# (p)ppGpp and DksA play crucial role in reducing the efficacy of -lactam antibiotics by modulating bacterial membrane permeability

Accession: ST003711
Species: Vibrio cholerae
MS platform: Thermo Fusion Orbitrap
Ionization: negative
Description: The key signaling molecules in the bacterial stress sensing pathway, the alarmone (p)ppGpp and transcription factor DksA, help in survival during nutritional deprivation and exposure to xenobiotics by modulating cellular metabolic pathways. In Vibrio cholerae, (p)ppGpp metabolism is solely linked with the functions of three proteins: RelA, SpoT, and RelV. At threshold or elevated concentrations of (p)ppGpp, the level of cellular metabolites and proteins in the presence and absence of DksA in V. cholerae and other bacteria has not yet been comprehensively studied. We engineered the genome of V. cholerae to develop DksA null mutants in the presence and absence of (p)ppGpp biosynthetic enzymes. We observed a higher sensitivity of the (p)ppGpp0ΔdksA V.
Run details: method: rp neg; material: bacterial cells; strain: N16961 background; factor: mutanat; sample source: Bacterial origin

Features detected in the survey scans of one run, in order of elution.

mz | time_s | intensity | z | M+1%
91.0141 | 527 | 1.3e4 | - | -
462.8789 | 527 | 9.1e3 | - | -
284.9248 | 527 | 7.7e3 | - | -
113.9260 | 527 | 7.7e3 | - | -
357.9946 | 527 | 7.6e3 | - | -
288.9918 | 529 | 3.6e4 | - | -
354.9836 | 529 | 3.2e4 | - | -
218.9888 | 529 | 2.0e4 | - | -
368.8898 | 529 | 1.9e4 | - | -
353.0245 | 529 | 1.8e4 | - | -
146.9614 | 529 | 1.7e4 | - | -
297.0170 | 529 | 1.4e4 | - | -
363.0090 | 529 | 1.4e4 | - | -
379.9312 | 529 | 1.4e4 | - | -
298.9965 | 529 | 1.3e4 | - | -
224.9793 | 529 | 1.3e4 | - | -
527.8719 | 529 | 1.2e4 | - | -
418.9160 | 529 | 1.2e4 | - | -
216.9372 | 529 | 1.1e4 | - | -
282.9410 | 529 | 9.4e3 | - | -
444.8912 | 529 | 8.9e3 | - | -
477.0016 | 529 | 8.6e3 | - | -
313.1196 | 531 | 2.6e4 | - | -
514.8935 | 531 | 2.5e4 | - | -
321.0143 | 531 | 1.5e4 | - | -
799.4542 | 531 | 8.7e3 | - | -
403.9994 | 531 | 8.1e3 | - | -
287.0125 | 533 | 3.1e4 | - | -
367.0198 | 533 | 2.6e4 | - | -
240.9289 | 533 | 2.0e4 | - | -
92.9278 | 533 | 1.5e4 | - | -
349.0293 | 533 | 1.4e4 | - | -
397.0307 | 533 | 1.4e4 | - | -
351.0450 | 533 | 1.3e4 | - | -
436.8773 | 533 | 1.3e4 | - | -
311.9438 | 533 | 1.2e4 | - | -
342.0025 | 533 | 1.1e4 | - | -
214.9941 | 533 | 8.5e3 | - | -
323.9095 | 534 | 2.8e4 | - | -
160.9760 | 534 | 1.8e4 | - | -
445.0317 | 534 | 1.3e4 | - | -
504.8648 | 534 | 1.3e4 | - | -
430.9285 | 534 | 1.2e4 | - | -
249.9640 | 534 | 1.0e4 | - | -
401.0256 | 534 | 7.8e3 | - | -
250.9950 | 536 | 2.7e4 | - | -
322.9773 | 536 | 2.5e4 | - | -
255.9220 | 536 | 1.8e4 | - | -
94.9948 | 536 | 1.5e4 | - | -
243.0062 | 536 | 1.4e4 | - | -
413.0256 | 536 | 1.3e4 | - | -
229.0094 | 536 | 1.2e4 | - | -
166.0509 | 538 | 3.2e4 | - | -
343.0195 | 538 | 3.0e4 | - | -
371.0149 | 538 | 2.8e4 | - | -
255.0062 | 538 | 1.9e4 | - | -
220.9843 | 538 | 1.9e4 | - | -
417.1557 | 538 | 1.8e4 | - | -
510.8815 | 538 | 1.7e4 | - | -
270.9812 | 538 | 1.6e4 | - | -
459.8843 | 538 | 1.3e4 | - | -
329.0232 | 538 | 1.1e4 | - | -
275.0123 | 538 | 1.1e4 | - | -
572.8523 | 538 | 8.7e3 | - | -
463.1612 | 540 | 3.5e4 | - | -
274.9924 | 540 | 3.5e4 | - | -
284.9969 | 540 | 3.4e4 | - | -
283.0014 | 540 | 3.4e4 | - | -
374.9067 | 540 | 3.2e4 | - | -
315.0075 | 540 | 2.7e4 | - | -
286.9923 | 540 | 2.5e4 | - | -
348.9932 | 540 | 2.2e4 | - | -
424.0116 | 540 | 1.4e4 | - | -
429.0368 | 540 | 1.3e4 | - | -
228.9029 | 540 | 1.3e4 | - | -
266.9863 | 540 | 1.2e4 | - | -
409.9954 | 540 | 1.1e4 | - | -
446.9912 | 540 | 9.6e3 | - | -
367.0402 | 540 | 9.1e3 | - | -
401.9257 | 542 | 3.6e4 | - | -
433.0117 | 542 | 3.5e4 | - | -
344.9960 | 542 | 3.2e4 | - | -
272.9968 | 542 | 3.2e4 | - | -
335.0137 | 542 | 3.2e4 | - | -
520.9104 | 542 | 2.7e4 | - | -
469.9131 | 542 | 2.6e4 | - | -
442.8942 | 542 | 2.3e4 | - | -
401.0418 | 542 | 2.0e4 | - | -
588.8980 | 542 | 1.9e4 | - | -
308.9164 | 542 | 1.8e4 | - | -
495.0286 | 542 | 1.7e4 | - | -
299.0123 | 542 | 1.6e4 | - | -
254.9863 | 542 | 1.6e4 | - | -
296.8905 | 542 | 1.5e4 | - | -
359.9928 | 542 | 1.3e4 | - | -
148.9496 | 542 | 1.3e4 | - | -
301.0077 | 542 | 1.3e4 | - | -
402.9850 | 542 | 1.2e4 | - | -
230.9890 | 542 | 1.1e4 | - | -
367.0036 | 542 | 1.1e4 | - | -
298.8875 | 542 | 9.4e3 | - | -
537.0005 | 542 | 9.3e3 | - | -
509.0080 | 542 | 8.0e3 | - | -
303.0074 | 543 | 2.8e4 | - | -
307.0186 | 543 | 2.6e4 | - | -
271.0012 | 543 | 2.5e4 | - | -
415.0213 | 543 | 2.5e4 | - | -
499.0025 | 543 | 2.5e4 | - | -
433.0481 | 543 | 2.1e4 | - | -
221.0820 | 543 | 2.1e4 | - | -
236.9794 | 543 | 1.3e4 | - | -
381.0356 | 543 | 1.3e4 | - | -
317.9515 | 543 | 9.8e3 | - | -
294.9536 | 545 | 3.3e4 | - | -
312.9903 | 545 | 3.2e4 | - | -
389.0055 | 545 | 3.1e4 | - | -
319.0186 | 545 | 2.5e4 | - | -
292.9827 | 545 | 1.9e4 | - | -
347.0136 | 545 | 1.7e4 | - | -
375.0258 | 545 | 1.4e4 | - | -
360.9919 | 545 | 1.4e4 | - | -
413.0417 | 545 | 1.2e4 | - | -
389.0248 | 545 | 1.2e4 | - | -
557.0250 | 545 | 9.8e3 | - | -
461.0431 | 545 | 9.6e3 | - | -
565.0315 | 545 | 9.5e3 | - | -
289.0281 | 545 | 9.5e3 | - | -
365.0041 | 547 | 3.2e4 | - | -
162.9823 | 547 | 2.7e4 | - | -
342.9837 | 547 | 2.0e4 | - | -
366.9837 | 547 | 1.8e4 | - | -
214.9938 | 547 | 1.7e4 | - | -
442.0022 | 547 | 1.2e4 | - | -
507.0283 | 547 | 1.0e4 | - | -
456.0177 | 547 | 1.0e4 | - | -
362.9411 | 549 | 3.2e4 | - | -
258.9812 | 549 | 3.1e4 | - | -
447.0273 | 549 | 2.6e4 | - | -
295.0019 | 549 | 2.0e4 | - | -
398.9900 | 549 | 1.9e4 | - | -
327.0075 | 549 | 1.6e4 | - | -
578.8691 | 549 | 1.4e4 | - | -
397.0103 | 551 | 2.8e4 | - | -
497.0239 | 551 | 2.7e4 | - | -
296.9778 | 551 | 2.6e4 | - | -
339.0048 | 551 | 2.5e4 | - | -
404.9806 | 551 | 2.3e4 | - | -
479.0335 | 551 | 2.2e4 | - | -
359.0129 | 551 | 1.8e4 | - | -
316.9869 | 551 | 1.8e4 | - | -
339.0247 | 551 | 1.4e4 | - | -
101.9336 | 551 | 1.3e4 | - | -
415.0575 | 551 | 1.2e4 | - | -
406.9957 | 552 | 3.2e4 | - | -
445.0113 | 552 | 2.2e4 | - | -
313.0091 | 552 | 1.6e4 | - | -
468.9927 | 554 | 3.6e4 | - | -
317.0028 | 554 | 3.5e4 | - | -
436.9868 | 554 | 3.0e4 | - | -
393.0163 | 554 | 2.9e4 | - | -
399.0261 | 554 | 2.4e4 | - | -
403.0213 | 554 | 1.9e4 | - | -
379.0198 | 554 | 1.8e4 | - | -
372.9743 | 554 | 1.6e4 | - | -
178.9937 | 554 | 1.5e4 | - | -
293.0026 | 554 | 1.4e4 | - | -
484.9883 | 554 | 1.3e4 | - | -
529.0302 | 556 | 2.8e4 | - | -
463.0020 | 556 | 2.6e4 | - | -
453.0176 | 556 | 2.4e4 | - | -
280.9864 | 556 | 1.5e4 | - | -
427.0212 | 556 | 1.4e4 | - | -
483.0449 | 558 | 2.7e4 | - | -
429.0166 | 558 | 2.4e4 | - | -
312.9919 | 558 | 2.2e4 | - | -
349.0088 | 558 | 2.0e4 | - | -
515.0510 | 558 | 1.8e4 | - | -
411.0261 | 558 | 1.5e4 | - | -
330.9826 | 558 | 1.5e4 | - | -
451.0386 | 559 | 3.5e4 | - | -
447.0073 | 559 | 3.4e4 | - | -
357.0154 | 559 | 2.8e4 | - | -
443.0132 | 559 | 2.6e4 | - | -
377.0040 | 559 | 2.6e4 | - | -
366.9995 | 559 | 2.2e4 | - | -
424.9863 | 559 | 2.1e4 | - | -
431.0324 | 559 | 2.0e4 | - | -
391.0200 | 559 | 1.5e4 | - | -
329.2335 | 559 | 1.4e4 | - | -
515.0145 | 561 | 3.5e4 | - | -
411.0069 | 561 | 3.4e4 | - | -
547.0208 | 561 | 3.0e4 | - | -
481.0292 | 561 | 2.6e4 | - | -
486.9836 | 561 | 2.2e4 | - | -
310.9933 | 561 | 2.2e4 | - | -
381.0151 | 561 | 2.1e4 | - | -
345.0148 | 561 | 2.0e4 | - | -
448.9870 | 561 | 1.9e4 | - | -
369.0154 | 561 | 1.8e4 | - | -
425.0231 | 561 | 1.8e4 | - | -
435.0272 | 561 | 1.5e4 | - | -
465.0542 | 561 | 1.5e4 | - | -
495.0449 | 561 | 1.2e4 | - | -
497.0606 | 561 | 1.2e4 | - | -
428.9973 | 563 | 3.6e4 | - | -
533.0417 | 563 | 3.6e4 | - | -
356.9957 | 563 | 2.9e4 | - | -
394.9945 | 563 | 2.8e4 | - | -
290.9874 | 563 | 2.7e4 | - | -
421.0113 | 563 | 2.6e4 | - | -
425.0047 | 563 | 2.2e4 | - | -
409.0103 | 563 | 1.9e4 | - | -
595.0216 | 563 | 1.9e4 | - | -
321.2107 | 563 | 1.9e4 | - | -
547.0572 | 563 | 1.9e4 | - | -
461.0228 | 563 | 1.8e4 | - | -
383.0309 | 563 | 1.4e4 | - | -
360.9743 | 563 | 1.3e4 | - | -
416.9807 | 563 | 1.2e4 | - | -
286.9762 | 563 | 1.2e4 | - | -
362.9878 | 565 | 2.3e4 | - | -
383.0143 | 565 | 1.5e4 | - | -
406.9762 | 567 | 2.1e4 | - | -
378.9828 | 567 | 1.9e4 | - | -
336.9732 | 567 | 1.6e4 | - | -
387.0060 | 568 | 2.6e4 | - | -
364.9850 | 568 | 2.5e4 | - | -
331.0016 | 568 | 2.3e4 | - | -
363.0055 | 570 | 2.7e4 | - | -
503.0144 | 570 | 2.6e4 | - | -
467.0333 | 570 | 1.9e4 | - | -
577.0310 | 570 | 1.7e4 | - | -
473.0228 | 570 | 1.7e4 | - | -
463.0385 | 570 | 1.5e4 | - | -
399.0057 | 572 | 3.4e4 | - | -
380.9965 | 572 | 3.3e4 | - | -
419.0124 | 572 | 3.1e4 | - | -
497.0044 | 572 | 3.1e4 | - | -
400.9854 | 572 | 3.1e4 | - | -
384.9901 | 572 | 2.6e4 | - | -
475.0194 | 572 | 2.5e4 | - | -
401.0215 | 572 | 2.5e4 | - | -
480.9926 | 572 | 2.1e4 | - | -
344.9983 | 572 | 1.4e4 | - | -
432.9917 | 574 | 3.6e4 | - | -
508.9856 | 574 | 3.4e4 | - | -
531.0260 | 574 | 3.4e4 | - | -
456.9916 | 574 | 3.0e4 | - | -
431.0122 | 574 | 2.7e4 | - | -
427.0009 | 574 | 2.6e4 | - | -
597.0544 | 574 | 2.5e4 | - | -
392.9805 | 574 | 2.5e4 | - | -
513.0353 | 574 | 2.3e4 | - | -
485.0240 | 574 | 2.3e4 | - | -
561.0364 | 574 | 2.2e4 | - | -
459.0073 | 574 | 2.1e4 | - | -
407.0141 | 574 | 2.1e4 | - | -
433.0278 | 574 | 1.9e4 | - | -
395.0137 | 574 | 1.8e4 | - | -
631.0028 | 574 | 1.8e4 | - | -
457.0292 | 574 | 1.7e4 | - | -
441.0163 | 574 | 1.7e4 | - | -
162.8390 | 574 | 1.5e4 | - | -
454.9777 | 574 | 1.3e4 | - | -
499.0398 | 574 | 1.3e4 | - | -
563.0322 | 575 | 3.6e4 | - | -
352.9841 | 575 | 3.6e4 | - | -
550.9956 | 575 | 3.3e4 | - | -
565.0478 | 575 | 3.2e4 | - | -
579.0271 | 575 | 3.2e4 | - | -
368.9792 | 575 | 3.1e4 | - | -
521.0048 | 575 | 2.9e4 | - | -
629.0240 | 575 | 2.9e4 | - | -
518.9896 | 575 | 2.9e4 | - | -
479.0135 | 575 | 2.8e4 | - | -
439.0012 | 575 | 2.7e4 | - | -
461.0040 | 575 | 2.6e4 | - | -
442.9951 | 575 | 2.4e4 | - | -
507.0257 | 575 | 2.2e4 | - | -
567.0269 | 575 | 2.2e4 | - | -
577.0475 | 575 | 2.0e4 | - | -
517.0299 | 575 | 2.0e4 | - | -
489.0352 | 575 | 1.8e4 | - | -
543.0457 | 575 | 1.5e4 | - | -
498.9839 | 575 | 1.5e4 | - | -
598.9971 | 575 | 1.5e4 | - | -
627.0276 | 575 | 1.5e4 | - | -
527.0509 | 575 | 1.4e4 | - | -
449.1501 | 577 | 3.6e4 | - | -
493.0101 | 577 | 3.1e4 | - | -
647.0509 | 577 | 3.0e4 | - | -
545.0049 | 577 | 2.8e4 | - | -
471.0079 | 577 | 2.7e4 | - | -
585.0176 | 577 | 2.6e4 | - | -
679.0210 | 577 | 2.6e4 | - | -
693.0366 | 577 | 2.4e4 | - | -
439.0192 | 577 | 2.3e4 | - | -
627.0082 | 577 | 2.2e4 | - | -
438.9827 | 577 | 2.2e4 | - | -
320.9779 | 577 | 2.0e4 | - | -
463.0212 | 577 | 1.9e4 | - | -
474.9824 | 577 | 1.8e4 | - | -
625.0295 | 577 | 1.7e4 | - | -
579.0635 | 577 | 1.7e4 | - | -
509.0233 | 577 | 1.7e4 | - | -
657.0176 | 577 | 1.6e4 | - | -
695.0155 | 577 | 1.6e4 | - | -
541.0299 | 577 | 1.5e4 | - | -
413.0215 | 577 | 1.5e4 | - | -
529.0669 | 577 | 1.4e4 | - | -
521.0417 | 577 | 1.4e4 | - | -
488.9984 | 579 | 3.4e4 | - | -
413.0043 | 579 | 2.7e4 | - | -
593.0235 | 579 | 2.6e4 | - | -
348.9902 | 579 | 2.6e4 | - | -
451.0187 | 579 | 2.5e4 | - | -
527.0140 | 579 | 2.5e4 | - | -
661.0306 | 579 | 2.5e4 | - | -
495.0077 | 579 | 2.4e4 | - | -
444.9917 | 579 | 2.4e4 | - | -
412.9853 | 579 | 2.4e4 | - | -
545.0417 | 579 | 2.2e4 | - | -
659.0514 | 579 | 2.0e4 | - | -
629.0600 | 579 | 2.0e4 | - | -
493.0293 | 579 | 1.8e4 | - | -
418.9763 | 579 | 1.7e4 | - | -
581.0425 | 579 | 1.7e4 | - | -
580.9870 | 579 | 1.6e4 | - | -
573.0174 | 579 | 1.5e4 | - | -
577.0114 | 581 | 2.5e4 | - | -
414.9818 | 581 | 2.4e4 | - | -
559.0206 | 581 | 2.3e4 | - | -
629.0048 | 581 | 2.3e4 | - | -
562.9956 | 581 | 2.3e4 | - | -
478.9947 | 581 | 2.3e4 | - | -
653.0051 | 581 | 1.8e4 | - | -
661.0661 | 581 | 1.5e4 | - | -
623.0139 | 581 | 1.5e4 | - | -
590.9889 | 583 | 3.6e4 | - | -
416.9966 | 583 | 3.6e4 | - | -
470.9887 | 583 | 3.4e4 | - | -
469.0092 | 583 | 3.3e4 | - | -
632.9990 | 583 | 3.3e4 | - | -
647.0147 | 583 | 3.2e4 | - | -
404.9966 | 583 | 3.1e4 | - | -
450.9824 | 583 | 3.0e4 | - | -
603.0084 | 583 | 2.9e4 | - | -
663.0263 | 583 | 2.9e4 | - | -
697.0479 | 583 | 2.9e4 | - | -
509.0041 | 583 | 2.8e4 | - | -
681.0170 | 583 | 2.6e4 | - | -
511.0199 | 583 | 2.6e4 | - | -
430.9952 | 583 | 2.6e4 | - | -
677.0421 | 583 | 2.3e4 | - | -
481.0118 | 583 | 2.3e4 | - | -
697.0116 | 583 | 2.3e4 | - | -
476.9979 | 583 | 2.3e4 | - | -
627.0449 | 583 | 2.2e4 | - | -
515.0311 | 583 | 2.2e4 | - | -
535.0205 | 583 | 2.1e4 | - | -
476.9795 | 583 | 2.1e4 | - | -
611.0333 | 583 | 2.1e4 | - | -
589.0295 | 583 | 2.1e4 | - | -
643.0393 | 583 | 2.1e4 | - | -
612.9932 | 583 | 2.1e4 | - | -
713.0234 | 583 | 2.0e4 | - | -
591.0266 | 583 | 2.0e4 | - | -
711.0274 | 583 | 2.0e4 | - | -
491.0136 | 583 | 2.0e4 | - | -
471.0253 | 583 | 2.0e4 | - | -
645.0183 | 583 | 1.9e4 | - | -
591.0085 | 583 | 1.9e4 | - | -
593.0427 | 583 | 1.8e4 | - | -
530.9893 | 583 | 1.8e4 | - | -
495.0249 | 583 | 1.7e4 | - | -
675.0456 | 583 | 1.7e4 | - | -
523.0194 | 583 | 1.7e4 | - | -
675.0264 | 583 | 1.6e4 | - | -
603.0451 | 583 | 1.6e4 | - | -
460.9862 | 583 | 1.6e4 | - | -
667.0209 | 583 | 1.6e4 | - | -
677.0054 | 583 | 1.5e4 | - | -
570.9833 | 583 | 1.5e4 | - | -
609.0541 | 583 | 1.5e4 | - | -
639.0445 | 583 | 1.4e4 | - | -
600.9928 | 584 | 3.3e4 | - | -
665.0418 | 584 | 3.2e4 | - | -
482.9886 | 584 | 3.2e4 | - | -
561.0170 | 584 | 3.1e4 | - | -
513.0175 | 584 | 3.1e4 | - | -
457.0096 | 584 | 2.9e4 | - | -
466.9939 | 584 | 2.8e4 | - | -
543.0264 | 584 | 2.7e4 | - | -
645.0358 | 584 | 2.7e4 | - | -
525.0164 | 584 | 2.6e4 | - | -
538.9957 | 584 | 2.6e4 | - | -
595.0022 | 584 | 2.6e4 | - | -
528.9915 | 584 | 2.6e4 | - | -
568.9868 | 584 | 2.4e4 | - | -
635.0146 | 584 | 2.4e4 | - | -
